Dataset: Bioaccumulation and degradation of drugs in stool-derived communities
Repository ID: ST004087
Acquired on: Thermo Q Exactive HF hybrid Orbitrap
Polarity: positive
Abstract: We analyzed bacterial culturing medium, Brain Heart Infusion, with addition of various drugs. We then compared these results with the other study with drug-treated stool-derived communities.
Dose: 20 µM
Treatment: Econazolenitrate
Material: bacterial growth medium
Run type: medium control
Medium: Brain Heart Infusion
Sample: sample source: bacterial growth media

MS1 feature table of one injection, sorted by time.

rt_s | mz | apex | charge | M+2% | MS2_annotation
138 | 131.049 | 7.0e6 | - | - | C9H7O+
138 | 107.049 | 6.0e6 | - | - |
138 | 167.083 | 5.5e6 | - | - |
138 | 241.998 | 9.9e7 | 1 | 14 |
138 | 445.033 | 1.1e7 | 1 | - |
138 | 293.161 | 9.3e6 | 1 | - | C14H21N4O3+
138 | 325.960 | 6.3e6 | - | - |
139 | 228.171 | 1.6e7 | 1 | - | C11H22N3O2+
139 | 122.925 | 1.6e7 | - | - |
139 | 292.117 | 1.1e7 | 1 | - |
139 | 86.097 | 2.1e8 | 1 | - |
139 | 208.014 | 5.6e7 | 1 | 16 |
139 | 291.975 | 6.0e6 | - | - |
140 | 132.102 | 2.0e9 | 1 | - | C6H14NO2+
140 | 86.097 | 3.9e8 | 1 | - | C5H12N+
140 | 133.105 | 1.3e8 | 1 | - |
140 | 263.139 | 1.1e7 | 1 | - |
141 | 226.155 | 1.1e8 | 1 | - | C11H20N3O2+
141 | 320.172 | 1.2e7 | 1 | - | C15H22N5O3+
142 | 229.155 | 1.9e8 | 1 | 1 |
142 | 267.111 | 1.3e7 | 1 | 7 |
142 | 340.164 | 5.1e6 | 1 | - | C14H27KN3O4+
143 | 132.105 | 2.0e7 | - | - |
143 | 195.088 | 1.8e7 | 1 | - | C8H11N4O2+
143 | 132.109 | 9.3e6 | - | - |
143 | 212.103 | 7.3e6 | - | - | C9H14N3O3+
143 | 207.142 | 6.8e6 | - | - |
143 | 302.208 | 5.5e6 | - | - | C14H28N3O4+
143 | 322.055 | 1.5e7 | - | - | C10H13KN5O5+
143 | 148.097 | 1.4e7 | - | - | C6H14NO3+
143 | 69.070 | 1.1e7 | - | - |
143 | 132.075 | 6.2e6 | - | - |
143 | 86.097 | 3.2e8 | 1 | - | C5H12N+
143 | 284.099 | 1.4e7 | - | - | C10H14N5O5+
143 | 343.234 | 5.5e6 | - | - |
144 | 119.090 | 2.5e8 | 1 | - |
144 | 156.042 | 3.4e7 | 1 | 8 |
144 | 273.121 | 2.8e7 | 1 | - |
144 | 235.165 | 3.5e8 | 1 | 1 |
144 | 352.244 | 1.0e7 | - | - |
144 | 176.139 | 9.2e6 | - | - |
144 | 118.447 | 6.1e6 | - | - |
144 | 117.728 | 5.8e6 | - | - |
144 | 118.086 | 5.4e9 | 1 | - |
144 | 462.304 | 5.0e6 | - | - |
145 | 345.225 | 2.3e7 | - | - |
145 | 228.146 | 2.0e7 | 1 | - |
145 | 693.430 | 6.6e6 | 1 | - |
146 | 115.087 | 7.3e7 | 1 | - | C5H11N2O+
146 | 576.351 | 4.8e7 | 1 | 7 | C28H46N7O6+
146 | 288.192 | 4.5e7 | 1 | - |
146 | 217.155 | 4.0e7 | 1 | - |
146 | 730.360 | 2.8e7 | 1 | 13 | C35H52N7O8S+
146 | 562.291 | 1.5e7 | 1 | - | C24H44N5O8S+
146 | 635.340 | 6.3e6 | 1 | - |
146 | 62.061 | 5.3e6 | - | - |
146 | 838.446 | 1.5e7 | 1 | 13 |
147 | 150.058 | 5.4e8 | 1 | 4 | Methionine, C5H11NO2S [M+H]+
147 | 133.032 | 8.8e7 | 1 | 4 | C5H9O2S+
147 | 239.114 | 7.5e6 | - | - | C10H15N4O3+
147 | 385.245 | 5.8e6 | 1 | - | C18H33N4O5+
147 | 104.053 | 2.6e7 | - | - | C4H10NS+
147 | 158.109 | 1.2e7 | - | - |
147 | 279.134 | 5.3e6 | 1 | - | tyrosyl-proline, C14H18N2O4 [M+H]+
147 | 237.123 | 1.2e7 | 1 | - | C12H17N2O3+
147 | 619.291 | 5.7e6 | 1 | 7 | C29H43N6O7S+
148 | 758.409 | 1.9e7 | 1 | 11 | C37H56N7O10+
148 | 144.102 | 1.8e7 | - | - | C7H14NO2+
148 | 690.359 | 9.6e6 | 1 | 12 |
148 | 652.403 | 1.0e8 | 1 | 8 |
148 | 138.055 | 3.6e7 | 1 | - | C7H8NO2+
148 | 332.218 | 8.2e6 | 1 | - |
149 | 144.102 | 4.7e7 | 1 | - | C7H14NO2+
149 | 281.150 | 5.3e6 | 1 | - |
149 | 146.092 | 5.6e7 | 1 | - |
149 | 247.111 | 1.4e7 | 1 | - |
149 | 223.108 | 9.0e6 | 1 | - |
149 | 330.060 | 6.4e6 | 1 | - |
149 | 659.340 | 5.2e6 | 1 | 9 |
149 | 200.139 | 3.9e7 | 1 | - | C9H18N3O2+
149 | 215.139 | 3.9e7 | 1 | - | C10H19N2O3+
149 | 203.139 | 3.1e7 | 1 | - |
149 | 674.385 | 1.7e7 | 1 | 9 |
149 | 686.399 | 5.3e6 | 1 | 9 |
150 | 140.068 | 5.5e6 | - | - |
151 | 64.016 | 9.3e6 | - | - |
151 | 214.130 | 3.3e7 | 1 | 1 | C8H16N5O2+
151 | 72.081 | 2.4e7 | 1 | - |
151 | 226.952 | 1.2e8 | 1 | 1 |
151 | 90.977 | 6.0e7 | 1 | 1 |
151 | 298.025 | 2.7e7 | 1 | - |
151 | 362.926 | 1.5e7 | 1 | 3 |
151 | 294.939 | 1.4e7 | 1 | 2 |
151 | 430.914 | 9.1e6 | 1 | 4 |
151 | 182.081 | 8.8e6 | 1 | - | Tyrosine, C9H11NO3 [M+H]+
151 | 226.045 | 8.1e6 | 1 | - |
151 | 366.013 | 6.2e6 | 1 | - |
152 | 118.086 | 2.6e8 | 1 | - |
152 | 162.050 | 8.3e7 | 1 | - |
152 | 158.964 | 3.1e7 | 1 | 1 |
152 | 64.016 | 1.9e7 | 1 | - |
152 | 230.038 | 1.0e7 | 1 | - |
152 | 72.081 | 5.1e7 | 1 | - |
152 | 119.090 | 1.4e7 | 1 | - |
153 | 64.016 | 1.1e7 | - | - |
153 | 158.093 | 9.7e6 | 1 | - | C6H12N3O2+
153 | 86.097 | 9.3e6 | - | - |
153 | 242.001 | 6.8e6 | 1 | - |
153 | 309.989 | 6.5e6 | 1 | - |
153 | 258.156 | 6.1e6 | 1 | - | C10H20N5O3+
153 | 233.087 | 5.3e6 | 1 | - |
153 | 162.113 | 7.8e7 | 1 | 1 | C7H16NO3+
153 | 160.035 | 2.0e7 | 1 | - |
153 | 174.014 | 1.8e7 | 1 | - |
153 | 165.131 | 6.7e6 | 1 | - |
153 | 211.105 | 5.7e6 | 1 | - |
153 | 477.196 | 5.1e6 | 1 | - |
154 | 189.123 | 2.7e7 | 1 | - |
154 | 70.066 | 1.1e7 | - | - |
154 | 233.150 | 6.0e6 | 1 | - |
154 | 104.071 | 1.5e8 | 1 | - | C4H10NO2+
154 | 86.060 | 2.5e7 | 1 | - | C4H8NO+
154 | 130.086 | 1.4e7 | 1 | - |
154 | 455.214 | 9.8e6 | 1 | - | C20H31N4O8+
154 | 105.074 | 6.7e6 | 1 | - |
154 | 508.252 | 5.7e6 | 1 | - | C22H34N7O7+
155 | 116.071 | 3.4e8 | 1 | - | C5H10NO2+
155 | 87.044 | 2.9e7 | 1 | - |
155 | 117.074 | 1.9e7 | 1 | - |
155 | 203.053 | 1.1e7 | 1 | - |
155 | 241.116 | 1.0e7 | 1 | - |
155 | 308.158 | 7.3e6 | 1 | - | C13H23N3NaO4+
155 | 288.107 | 5.2e6 | - | - |
155 | 464.248 | 1.4e7 | 1 | - | C20H35N5NaO6+
155 | 409.206 | 8.7e6 | 1 | - | C17H30N4NaO6+
155 | 294.155 | 7.3e6 | 1 | - |
155 | 387.224 | 5.9e6 | 1 | - |
156 | 186.124 | 2.0e7 | 1 | - | C8H16N3O2+
156 | 441.235 | 1.3e7 | 1 | - | C20H33N4O7+
156 | 442.266 | 1.2e7 | 1 | 3 | C20H36N5O6+
156 | 259.093 | 1.1e7 | 1 | - |
156 | 86.097 | 9.5e6 | - | - | C5H12N+
156 | 266.125 | 8.6e6 | 1 | 39 |
156 | 684.393 | 6.7e6 | 1 | 12 |
156 | 585.325 | 5.4e6 | 1 | - |
156 | 344.182 | 2.4e7 | 1 | 2 |
156 | 706.323 | 8.3e6 | 1 | 11 | C32H48N7O9S+
156 | 143.082 | 7.1e6 | - | - |
156 | 668.362 | 5.7e6 | 1 | 7 |
157 | 642.346 | 6.4e6 | 1 | - | C28H48N7O10+
157 | 437.215 | 5.6e6 | 1 | - |
157 | 449.207 | 5.6e6 | 1 | - |
157 | 294.145 | 4.9e6 | 1 | - |
157 | 187.108 | 9.4e7 | 1 | - |
157 | 175.108 | 7.8e7 | 1 | - | Gly-Val, C7H14N2O3 [M+H]+
158 | 261.145 | 8.2e7 | 1 | 1 | C11H21N2O5+
158 | 230.150 | 1.5e7 | 1 | - | C10H20N3O3+
158 | 217.082 | 5.4e6 | - | - |
158 | 245.077 | 5.4e6 | - | - |
158 | 752.923 | 1.2e7 | 2 | - |
158 | 318.166 | 7.5e6 | 1 | - | C13H24N3O6+
158 | 290.171 | 5.6e6 | 1 | - |
158 | 303.145 | 5.4e6 | 1 | - |
158 | 320.182 | 5.1e6 | - | - |
158 | 856.442 | 4.9e6 | 1 | 14 |
158 | 219.134 | 4.7e7 | 1 | 1 |
159 | 90.055 | 2.4e7 | - | - |
159 | 258.109 | 1.4e7 | 1 | - |
159 | 244.141 | 1.0e7 | 1 | - | C9H18N5O3+
159 | 696.333 | 9.7e6 | 1 | 8 |
159 | 450.232 | 9.5e6 | 1 | - | C19H33N5NaO6+
159 | 332.182 | 9.2e6 | 1 | - |
159 | 260.161 | 5.8e7 | 1 | 1 |
159 | 428.251 | 4.2e7 | 1 | 3 | C19H34N5O6+
159 | 674.351 | 3.9e7 | 1 | 8 |
159 | 189.123 | 2.5e7 | 1 | - |
159 | 357.213 | 6.7e6 | 1 | - |
160 | 132.077 | 1.8e8 | 1 | - |
160 | 176.092 | 1.6e8 | 1 | 1 | C7H13NO4 [M+H]+
160 | 217.130 | 1.4e7 | 1 | - |
160 | 414.235 | 1.2e7 | 1 | 3 | C18H32N5O6+
160 | 205.118 | 1.9e7 | 1 | - |
160 | 146.081 | 1.3e7 | 1 | - |
160 | 426.753 | 6.4e6 | 2 | - |
160 | 267.109 | 5.1e6 | - | - |
160 | 90.055 | 4.1e8 | 1 | - |
160 | 628.313 | 1.6e7 | 1 | - | C27H46N7O8S+
160 | 91.059 | 1.4e7 | 1 | - |
160 | 232.129 | 1.1e7 | 1 | - |
160 | 285.167 | 9.1e6 | 1 | - | C11H21N6O3+
160 | 229.118 | 8.5e6 | 1 | - | C10H17N2O4+
160 | 93.074 | 7.8e6 | - | - |
161 | 344.182 | 4.2e7 | 1 | 2 | C15H26N3O6+
161 | 286.151 | 9.7e6 | 1 | - |
161 | 280.139 | 8.2e6 | 1 | - | C11H22NO7+
161 | 200.176 | 1.5e7 | 1 | - | C10H22N3O+
161 | 303.166 | 1.2e7 | 1 | - |
161 | 746.355 | 1.0e7 | 1 | 11 |
161 | 575.283 | 5.1e6 | 1 | 9 |
162 | 246.145 | 4.5e7 | 1 | - |
162 | 299.135 | 7.8e6 | 1 | 9 | C12H19N4O5+
162 | 120.066 | 1.6e8 | 1 | 1 | C4H10NO3+
162 | 271.151 | 5.6e6 | - | - |
162 | 269.161 | 8.4e7 | 1 | 1 |
162 | 129.066 | 6.5e7 | 1 | - | C5H9N2O2+
162 | 217.118 | 4.8e7 | 1 | - | C9H17N2O4+
162 | 216.134 | 2.2e7 | 1 | - | C9H18N3O3+
162 | 203.114 | 8.3e6 | - | - | C7H15N4O3+
162 | 486.256 | 6.5e6 | 1 | - |
162 | 317.182 | 5.2e6 | 1 | - |
163 | 120.066 | 3.1e8 | 1 | 1 | C4H10NO3+
163 | 102.055 | 4.3e7 | 1 | - |
163 | 247.129 | 3.7e7 | 1 | 1 |
163 | 173.092 | 2.6e7 | 1 | - |
163 | 74.061 | 2.4e7 | 1 | - |
163 | 630.325 | 1.3e7 | 1 | 8 | C30H44N7O8+
163 | 306.049 | 5.6e6 | - | - |
163 | 444.245 | 3.3e7 | 1 | 4 | C19H34N5O7+
163 | 118.086 | 1.6e7 | - | - |
163 | 258.145 | 1.4e7 | 1 | - | C11H20N3O4+
163 | 233.113 | 9.7e6 | 1 | - |
163 | 161.092 | 3.8e7 | 1 | - |
163 | 615.281 | 1.5e7 | 1 | 8 | C26H43N6O9S+
163 | 112.087 | 8.3e6 | 1 | - |
163 | 257.161 | 5.6e6 | 1 | - | C11H21N4O3+
163 | 244.094 | 5.2e6 | 1 | - |
164 | 205.118 | 1.9e7 | 1 | - |
164 | 346.055 | 8.1e6 | 1 | - |
164 | 491.217 | 6.3e6 | 1 | - | C20H35N4O8S+
164 | 813.435 | 6.2e6 | 1 | 13 |
164 | 265.122 | 5.7e6 | - | - |
164 | 132.102 | 2.4e7 | - | - |
164 | 175.108 | 1.1e7 | - | - | C7H15N2O3+
165 | 366.214 | 2.2e8 | 1 | 2 |
165 | 582.325 | 3.4e7 | 1 | 6 | C26H44N7O8+
165 | 76.040 | 2.9e7 | 1 | - |
165 | 243.145 | 1.3e7 | 1 | 6 | C10H19N4O3+
165 | 545.293 | 5.7e6 | 1 | - | C23H41N6O9+
165 | 266.186 | 5.3e6 | 1 | - |
165 | 262.140 | 1.7e7 | 1 | - | C10H20N3O5+
166 | 230.114 | 1.8e8 | 1 | 1 | C9H16N3O4+
166 | 245.113 | 2.2e7 | 1 | - |
166 | 560.293 | 8.7e6 | 1 | 6 | C24H42N5O10+
166 | 657.273 | 6.7e6 | 1 | 9 |
166 | 191.103 | 1.2e7 | 1 | - |
166 | 748.370 | 1.0e7 | 1 | 13 |
166 | 508.288 | 7.6e6 | 1 | - | C23H38N7O6+
166 | 156.150 | 1.7e7 | 1 | - | C8H18N3+
166 | 286.151 | 1.6e7 | 1 | - | C11H20N5O4+
167 | 166.053 | 1.1e8 | 1 | 4 | Methionine sulfoxide, C5H11NO3S [M+H]+
167 | 267.109 | 2.4e7 | 1 | - |
167 | 347.193 | 1.9e7 | 1 | - |
167 | 218.125 | 5.5e6 | 1 | - |
167 | 232.129 | 5.4e6 | - | - |
167 | 387.272 | 6.4e6 | 1 | - |
167 | 348.071 | 6.1e6 | 1 | - |
168 | 515.213 | 1.8e7 | 1 | - | C16H41N2O12P2+
168 | 64.527 | 1.4e7 | - | - |
168 | 203.103 | 8.6e6 | 1 | - |
168 | 280.092 | 6.5e6 | - | - |
168 | 258.110 | 1.3e9 | 1 | 1 |
168 | 147.076 | 2.5e7 | 1 | - | C5H11N2O3+
168 | 64.527 | 1.5e7 | - | - |
168 | 104.107 | 1.2e7 | 1 | - | C5H14NO+
168 | 64.528 | 1.0e7 | - | - |
168 | 60.045 | 9.3e6 | - | - |
168 | 501.233 | 8.7e6 | - | - |
168 | 517.300 | 6.5e6 | 1 | - |
168 | 106.050 | 1.1e8 | 1 | 1 | C3H7NO3 [M+H]+
168 | 269.161 | 2.9e7 | 1 | - |
168 | 255.145 | 2.1e7 | 1 | - | C11H19N4O3+
168 | 355.198 | 1.1e7 | 1 | - |
168 | 322.187 | 1.0e7 | 1 | 4 |
168 | 88.040 | 8.2e6 | - | - |
168 | 501.267 | 8.1e6 | 1 | - |
168 | 515.247 | 7.8e6 | - | - |
168 | 359.265 | 5.0e6 | 1 | - |
169 | 244.129 | 9.7e7 | 1 | 1 |
169 | 288.203 | 6.8e7 | 1 | 1 |
169 | 568.838 | 2.9e7 | 2 | - |
169 | 294.181 | 2.4e7 | 1 | - |
169 | 182.093 | 1.1e7 | 1 | - | C8H12N3O2+
169 | 191.103 | 9.7e6 | - | - |
169 | 266.124 | 6.4e6 | 1 | - | C10H20NO7+
169 | 231.145 | 5.6e6 | 1 | - |
169 | 190.119 | 5.3e6 | 1 | - |
169 | 133.061 | 1.2e8 | 1 | 1 |
169 | 260.197 | 8.2e7 | 1 | 1 | C12H26N3O3+
169 | 149.064 | 2.4e7 | 1 | - |
169 | 116.034 | 5.0e6 | - | - |
170 | 148.060 | 4.1e8 | 1 | 1 | C5H10NO4+
170 | 130.050 | 6.4e7 | 1 | - |
170 | 229.130 | 3.8e7 | 1 | - | C9H17N4O3+
170 | 84.045 | 3.0e7 | 1 | - |
170 | 260.124 | 2.8e7 | 1 | - | C10H18N3O5+
170 | 102.055 | 1.3e7 | 1 | - |
170 | 219.098 | 1.4e7 | 1 | - |
170 | 176.103 | 1.3e7 | 1 | - | Citrulline, C6H13N3O3 [M+H]+
170 | 221.113 | 8.0e6 | 1 | - |
170 | 159.076 | 4.9e6 | - | - |
170 | 397.220 | 5.0e7 | 1 | 3 | C17H29N6O5+
170 | 230.114 | 3.3e7 | - | - |
170 | 216.063 | 2.6e7 | 1 | - |
170 | 345.225 | 1.1e7 | 1 | - |
171 | 395.168 | 6.1e6 | 1 | - | C16H23N6O6+
171 | 203.150 | 2.5e7 | 1 | - |
171 | 361.172 | 1.8e7 | 1 | 3 |
171 | 263.174 | 1.3e7 | 2 | - |
171 | 345.250 | 6.0e6 | 1 | - |
172 | 525.340 | 6.5e7 | 1 | 5 | C25H45N6O6+
172 | 177.087 | 1.3e7 | 1 | - |
172 | 317.218 | 1.1e7 | 1 | - |
172 | 237.090 | 6.4e6 | - | - | C8H17N2O4S+
172 | 331.234 | 5.6e6 | 1 | - |
172 | 361.245 | 5.1e6 | 1 | - |
172 | 184.073 | 3.5e7 | 1 | - | Phosphocholine, C5H15NO4P [M]+
172 | 249.108 | 7.1e6 | 1 | - |
172 | 168.077 | 7.1e6 | 1 | - |
172 | 417.246 | 5.7e6 | 1 | - |
173 | 360.150 | 2.0e7 | 1 | - |
173 | 218.114 | 1.8e7 | 1 | - |
173 | 526.262 | 7.9e6 | 1 | - |
173 | 375.206 | 6.8e6 | 1 | 6 |
173 | 306.159 | 5.8e6 | 1 | - |
173 | 356.193 | 5.1e6 | 1 | - |
173 | 389.239 | 1.8e7 | 1 | - |
173 | 517.281 | 6.1e6 | 1 | - | C22H41N6O6S+
173 | 278.153 | 5.2e6 | 1 | 4 |
173 | 446.243 | 1.1e8 | 1 | 3 | C19H36N5O5S+
173 | 246.181 | 5.5e7 | 1 | - | C11H24N3O3+
173 | 274.187 | 5.2e7 | 1 | 1 | C11H24N5O3+
173 | 347.229 | 5.9e6 | 1 | - |
174 | 175.144 | 1.6e7 | 1 | - | N6,N6-Dimethyllysine, C8H18N2O2 [M+H]+
174 | 207.098 | 1.1e7 | 1 | - |
174 | 223.625 | 1.1e7 | 2 | - |
174 | 255.145 | 8.7e6 | 1 | - |
174 | 331.161 | 6.5e6 | 1 | - |
174 | 319.161 | 1.3e7 | 1 | - |
174 | 690.342 | 8.9e6 | 3 | - |
174 | 248.124 | 8.1e6 | 1 | - |
174 | 134.045 | 9.4e7 | 1 | 1 | C4H7NO4 [M+H]+
174 | 189.160 | 2.4e7 | 1 | - | Nepsilon,nepsilon,nepsilon-trimethyllysine, C9H20N2O2 [M+H]+
174 | 277.103 | 6.8e6 | - | - | C10H17N2O7+
175 | 485.309 | 1.7e7 | 1 | 3 | C22H41N6O6+
175 | 266.161 | 1.2e7 | 1 | - | C12H20N5O2+
175 | 243.158 | 8.4e6 | 2 | - |
175 | 88.040 | 7.3e6 | - | - |
175 | 259.129 | 6.7e6 | 1 | - |
175 | 235.093 | 5.4e6 | - | - |
175 | 157.108 | 5.0e6 | - | - |
175 | 310.113 | 6.9e6 | 1 | - |
175 | 268.103 | 5.3e6 | 1 | - | C9H18NO8+
176 | 320.145 | 3.0e7 | 1 | - | C12H22N3O7+
176 | 227.114 | 1.4e7 | 1 | - | C9H15N4O3+
177 | 156.077 | 3.5e8 | 1 | - |
177 | 110.072 | 3.2e7 | 1 | - | C5H8N3+
177 | 244.166 | 1.1e7 | 1 | - | C11H22N3O3+
177 | 471.293 | 2.7e7 | 1 | 3 | C21H39N6O6+
177 | 386.240 | 2.7e7 | 1 | - | C17H32N5O5+
177 | 118.086 | 1.1e7 | - | - |
177 | 182.163 | 7.4e6 | - | - |
177 | 333.213 | 6.1e6 | 1 | - |
177 | 175.119 | 9.7e8 | 1 | - |
177 | 176.116 | 1.3e7 | 1 | - |
177 | 349.231 | 1.0e7 | 1 | - | C12H29N8O4+
178 | 129.102 | 1.2e7 | 1 | - |
178 | 147.113 | 9.6e8 | 1 | - |
178 | 130.086 | 2.5e8 | 1 | - | C6H12NO2+
178 | 84.081 | 6.2e7 | 1 | - | C5H10N+
178 | 116.071 | 1.8e7 | 1 | 9 | C5H10NO2+
178 | 155.163 | 1.4e7 | 1 | - |
178 | 148.110 | 6.5e6 | - | - |
179 | 133.097 | 2.8e7 | 1 | - |
179 | 115.087 | 5.7e6 | - | - | C5H11N2O+
179 | 246.156 | 4.4e7 | 1 | - | C9H20N5O3+
179 | 462.238 | 2.3e7 | 1 | - | C19H36N5O6S+
179 | 641.822 | 1.2e7 | 2 | - |
179 | 218.150 | 6.0e7 | 1 | - | C9H20N3O3+
179 | 116.071 | 1.8e7 | 1 | - | C5H10NO2+
180 | 576.302 | 3.0e7 | 2 | - |
180 | 284.135 | 1.1e7 | 1 | - | C11H18N5O4+
180 | 247.140 | 7.1e6 | 1 | 8 | C9H19N4O4+
180 | 248.161 | 3.3e7 | 1 | - | C10H22N3O4+
180 | 276.167 | 1.6e7 | 1 | - |
180 | 243.109 | 1.1e7 | 1 | - | C9H15N4O4+
181 | 118.087 | 8.6e6 | - | - |
181 | 204.134 | 1.8e7 | 1 | - |
181 | 232.141 | 1.4e7 | 1 | - |
181 | 337.172 | 1.1e7 | 1 | - |
181 | 276.156 | 1.1e7 | 1 | - |
181 | 304.162 | 8.9e6 | 1 | 5 |
181 | 507.266 | 6.3e6 | 2 | - |
181 | 327.682 | 5.1e6 | 2 | - |
181 | 275.172 | 7.4e6 | 1 | - |
181 | 277.140 | 5.4e6 | 1 | - |
182 | 303.178 | 1.3e7 | 1 | 24 | C11H23N6O4+
182 | 262.151 | 8.1e6 | 1 | - |
182 | 333.177 | 5.5e6 | 1 | - | C13H25N4O6+
182 | 234.145 | 1.7e7 | 1 | - |
182 | 261.156 | 1.0e7 | 1 | 8 |
